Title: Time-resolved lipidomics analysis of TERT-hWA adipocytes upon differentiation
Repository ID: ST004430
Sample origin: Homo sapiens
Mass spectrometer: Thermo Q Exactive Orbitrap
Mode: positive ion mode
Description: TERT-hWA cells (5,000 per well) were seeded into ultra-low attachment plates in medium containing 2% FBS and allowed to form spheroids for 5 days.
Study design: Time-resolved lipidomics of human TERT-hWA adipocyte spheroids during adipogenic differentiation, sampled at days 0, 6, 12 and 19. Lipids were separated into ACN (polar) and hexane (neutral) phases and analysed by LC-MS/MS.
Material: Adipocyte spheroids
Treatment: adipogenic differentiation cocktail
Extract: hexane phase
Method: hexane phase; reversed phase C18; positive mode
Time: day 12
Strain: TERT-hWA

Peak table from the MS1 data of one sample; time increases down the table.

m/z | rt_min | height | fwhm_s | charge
374.0635 | 23.20 | 7.4e4 | 177 | -
434.7808 | 23.20 | 5.5e4 | 25 | -
429.3196 | 23.25 | 5.3e4 | 25 | -
385.2924 | 23.29 | 5.3e4 | 54 | -
352.2340 | 23.29 | 4.7e4 | 60 | -
916.8712 | 23.34 | 1.1e5 | 16 | -
576.5360 | 23.39 | 1.9e5 | 324 | -
972.8967 | 23.39 | 7.2e4 | 14 | -
499.9056 | 23.39 | 5.7e4 | 183 | -
389.2545 | 23.43 | 5.5e4 | 62 | -
278.1318 | 23.43 | 4.8e4 | 16 | -
317.3055 | 23.43 | 4.3e4 | 35 | -
430.2442 | 23.48 | 7.8e4 | 272 | -
616.8164 | 23.52 | 9.0e4 | 292 | -
325.1629 | 23.52 | 5.0e4 | 176 | -
429.8440 | 23.52 | 5.0e4 | 40 | -
777.8135 | 23.52 | 4.6e4 | 38 | -
927.7789 | 23.57 | 1.0e5 | 22 | 1
686.4401 | 23.57 | 5.8e4 | 245 | -
391.1076 | 23.57 | 4.8e4 | 11 | -
672.7781 | 23.57 | 4.6e4 | 22 | -
946.8810 | 23.61 | 1.0e5 | 30 | 1
442.3034 | 23.61 | 5.5e4 | 87 | -
371.8851 | 23.61 | 5.1e4 | 213 | -
311.2208 | 23.61 | 4.8e4 | 51 | -
286.2017 | 23.61 | 4.8e4 | 22 | -
488.3957 | 23.61 | 4.6e4 | 33 | -
304.3004 | 23.61 | 4.6e4 | 19 | -
270.9780 | 23.66 | 6.3e4 | 311 | -
402.3584 | 23.66 | 4.8e4 | 22 | -
291.8718 | 23.66 | 4.3e4 | 35 | -
464.3742 | 23.70 | 1.9e5 | 671 | -
355.2820 | 23.70 | 5.6e4 | 43 | -
330.1704 | 23.70 | 4.7e4 | 16 | -
272.2224 | 23.70 | 4.6e4 | 19 | -
1012.9290 | 23.75 | 5.3e4 | 19 | -
277.1782 | 23.75 | 4.8e4 | 62 | -
991.8681 | 23.79 | 2.6e5 | 19 | 1
1007.8423 | 23.79 | 7.1e4 | 13 | -
429.2618 | 23.79 | 5.4e4 | 78 | -
384.3477 | 23.79 | 4.8e4 | 46 | -
317.1942 | 23.79 | 4.7e4 | 32 | -
519.3610 | 23.79 | 4.3e4 | 32 | -
300.2537 | 23.79 | 4.0e4 | 24 | -
885.7898 | 23.84 | 2.0e5 | 22 | 1
894.8487 | 23.84 | 4.5e4 | 16 | -
429.3196 | 23.88 | 5.1e4 | 67 | -
604.7906 | 23.93 | 6.1e4 | 281 | -
274.1649 | 23.93 | 5.1e4 | 51 | -
989.9256 | 23.93 | 4.9e4 | 19 | -
336.2021 | 23.93 | 4.6e4 | 35 | -
377.2689 | 23.93 | 4.2e4 | 19 | -
363.3109 | 23.93 | 4.0e4 | 11 | -
981.8254 | 23.97 | 1.4e5 | 19 | 1
920.8649 | 23.97 | 7.0e4 | 38 | -
708.5133 | 23.97 | 4.7e4 | 72 | -
271.1898 | 23.97 | 4.5e4 | 43 | -
497.8315 | 24.02 | 4.4e4 | 53 | -
631.8099 | 24.06 | 5.1e4 | 112 | -
368.2649 | 24.10 | 5.2e4 | 24 | -
283.1156 | 24.15 | 4.8e4 | 48 | -
358.2510 | 24.15 | 4.8e4 | 56 | -
385.2355 | 24.19 | 5.0e4 | 150 | -
773.2760 | 24.19 | 4.8e4 | 24 | -
944.9024 | 24.24 | 8.7e4 | 10 | -
278.2694 | 24.24 | 5.2e4 | 120 | -
308.2073 | 24.24 | 5.0e4 | 77 | -
319.2846 | 24.24 | 4.9e4 | 96 | -
297.1689 | 24.24 | 4.6e4 | 37 | -
271.0332 | 24.28 | 8.6e4 | 264 | -
289.9319 | 24.28 | 5.2e4 | 13 | -
276.2174 | 24.28 | 4.8e4 | 43 | -
379.2530 | 24.28 | 4.4e4 | 29 | -
701.2561 | 24.33 | 4.3e4 | 27 | -
939.8367 | 24.37 | 2.7e5 | 19 | 1
429.2408 | 24.37 | 2.4e5 | 267 | -
955.8096 | 24.37 | 5.7e4 | 21 | -
385.2922 | 24.37 | 4.7e4 | 21 | -
377.2690 | 24.37 | 4.4e4 | 30 | -
322.2228 | 24.37 | 4.3e4 | 77 | -
320.3162 | 24.42 | 7.3e4 | 607 | -
352.9828 | 24.42 | 5.5e4 | 188 | -
606.7880 | 24.42 | 5.4e4 | 222 | -
281.2109 | 24.42 | 4.3e4 | 29 | -
287.1475 | 24.46 | 5.2e4 | 19 | -
974.9132 | 24.46 | 5.2e4 | 16 | -
291.1941 | 24.51 | 4.7e4 | 185 | -
316.2122 | 24.55 | 4.9e4 | 48 | -
1014.9445 | 24.59 | 1.5e5 | 19 | 1
500.2441 | 24.59 | 4.9e4 | 72 | -
583.3787 | 24.59 | 4.7e4 | 40 | -
308.9406 | 24.59 | 4.5e4 | 24 | -
368.2650 | 24.59 | 4.3e4 | 19 | -
432.2814 | 24.64 | 5.1e4 | 21 | -
389.2546 | 24.68 | 5.2e4 | 29 | -
352.2342 | 24.68 | 4.6e4 | 48 | -
349.2369 | 24.68 | 4.5e4 | 61 | -
304.1758 | 24.73 | 4.8e4 | 48 | -
323.1470 | 24.73 | 4.4e4 | 40 | -
896.7990 | 24.77 | 6.1e4 | 53 | -
948.8963 | 24.77 | 5.9e4 | 32 | -
272.2224 | 24.77 | 5.2e4 | 193 | -
281.1364 | 24.77 | 5.0e4 | 53 | -
922.8813 | 24.77 | 4.8e4 | 13 | -
480.1586 | 24.82 | 6.0e4 | 99 | -
330.1704 | 24.82 | 4.9e4 | 50 | -
908.8653 | 24.86 | 1.4e5 | 37 | 1
612.8795 | 24.86 | 6.7e4 | 205 | -
504.8483 | 24.86 | 5.4e4 | 99 | -
463.1313 | 24.86 | 4.6e4 | 59 | -
429.2616 | 24.91 | 5.8e4 | 109 | -
464.2929 | 24.91 | 5.3e4 | 74 | -
455.3139 | 24.91 | 5.1e4 | 85 | -
493.4453 | 24.91 | 4.2e4 | 43 | -
993.8835 | 24.95 | 1.2e5 | 26 | 1
442.3034 | 24.95 | 6.0e4 | 140 | -
325.1993 | 24.95 | 5.5e4 | 216 | -
315.1498 | 24.95 | 5.2e4 | 40 | -
429.3194 | 24.95 | 5.2e4 | 122 | -
274.1884 | 24.95 | 4.4e4 | 16 | -
415.3166 | 24.95 | 4.0e4 | 13 | -
988.9279 | 24.99 | 3.1e5 | 29 | 1
414.1837 | 24.99 | 6.2e4 | 171 | -
327.1785 | 24.99 | 4.9e4 | 101 | -
310.9132 | 24.99 | 4.6e4 | 24 | -
284.2667 | 25.04 | 8.6e4 | 725 | -
263.9356 | 25.04 | 6.7e4 | 50 | -
385.2924 | 25.04 | 5.0e4 | 16 | -
365.9197 | 25.04 | 4.6e4 | 37 | -
317.1942 | 25.04 | 4.5e4 | 18 | -
408.3324 | 25.08 | 4.4e4 | 34 | -
429.8441 | 25.12 | 5.2e4 | 82 | -
328.2485 | 25.12 | 4.8e4 | 103 | -
672.7785 | 25.12 | 4.3e4 | 21 | -
257.2114 | 25.12 | 3.9e4 | 45 | -
409.9184 | 25.17 | 4.8e4 | 21 | -
507.8601 | 25.17 | 4.4e4 | 35 | -
306.9436 | 25.21 | 4.6e4 | 42 | -
359.2050 | 25.21 | 4.5e4 | 29 | -
962.9122 | 25.26 | 4.2e5 | 19 | 1
967.8677 | 25.26 | 1.7e5 | 21 | 1
304.3002 | 25.26 | 4.6e4 | 35 | -
674.7750 | 25.26 | 4.6e4 | 45 | -
368.2649 | 25.26 | 4.2e4 | 72 | -
425.9071 | 25.26 | 3.9e4 | 19 | -
680.8670 | 25.30 | 4.6e4 | 98 | -
309.1678 | 25.30 | 4.2e4 | 27 | -
317.1943 | 25.35 | 4.4e4 | 64 | -
284.2223 | 25.39 | 5.8e4 | 74 | -
368.4254 | 25.39 | 4.7e4 | 64 | -
413.3239 | 25.39 | 4.1e4 | 16 | -
462.1473 | 25.43 | 8.5e4 | 174 | -
488.9564 | 25.43 | 6.2e4 | 212 | -
701.2554 | 25.43 | 4.4e4 | 64 | -
497.8312 | 25.43 | 4.3e4 | 45 | -
832.2418 | 25.43 | 4.1e4 | 16 | -
359.2409 | 25.48 | 1.2e5 | 259 | -
513.3716 | 25.48 | 8.7e4 | 519 | -
362.2270 | 25.48 | 5.0e4 | 32 | -
311.1843 | 25.48 | 4.8e4 | 19 | -
736.5439 | 25.48 | 4.7e4 | 50 | -
257.1749 | 25.48 | 4.7e4 | 19 | -
364.2334 | 25.48 | 4.0e4 | 19 | -
936.8967 | 25.53 | 1.2e5 | 24 | 1
305.1724 | 25.53 | 5.1e4 | 147 | -
256.0795 | 25.53 | 4.6e4 | 27 | -
257.2114 | 25.53 | 4.1e4 | 40 | -
311.2205 | 25.57 | 5.0e4 | 161 | -
277.9106 | 25.57 | 4.5e4 | 24 | -
352.2340 | 25.61 | 5.3e4 | 27 | -
406.7860 | 25.66 | 5.5e4 | 24 | -
297.1687 | 25.66 | 4.3e4 | 58 | -
1016.9588 | 25.70 | 5.2e4 | 13 | -
332.3316 | 25.70 | 4.8e4 | 34 | -
307.1891 | 25.70 | 4.6e4 | 58 | -
336.2020 | 25.70 | 4.6e4 | 37 | -
339.2893 | 25.70 | 4.3e4 | 24 | -
374.0635 | 25.74 | 5.4e4 | 53 | -
306.9435 | 25.74 | 4.9e4 | 26 | -
585.4495 | 25.74 | 4.3e4 | 32 | -
551.5151 | 25.74 | 4.0e4 | 26 | -
563.8223 | 25.79 | 6.1e4 | 254 | -
389.2545 | 25.79 | 5.1e4 | 32 | -
285.2062 | 25.79 | 4.6e4 | 21 | -
297.2792 | 25.83 | 4.4e4 | 40 | -
409.9185 | 25.83 | 4.4e4 | 24 | -
583.3784 | 25.92 | 5.5e4 | 77 | -
429.8439 | 25.92 | 5.5e4 | 76 | -
602.8507 | 25.96 | 7.5e4 | 207 | -
519.3607 | 25.96 | 5.2e4 | 64 | -
260.1496 | 25.96 | 5.0e4 | 34 | -
330.2641 | 25.96 | 4.7e4 | 104 | -
374.3267 | 25.96 | 4.3e4 | 21 | -
694.8330 | 25.96 | 4.0e4 | 21 | -
990.9439 | 26.05 | 8.3e4 | 16 | -
364.2338 | 26.05 | 4.2e4 | 21 | -
504.8494 | 26.19 | 6.0e4 | 103 | -
400.8848 | 26.19 | 5.3e4 | 45 | -
284.2223 | 26.19 | 4.9e4 | 48 | -
361.8563 | 26.19 | 4.8e4 | 53 | -
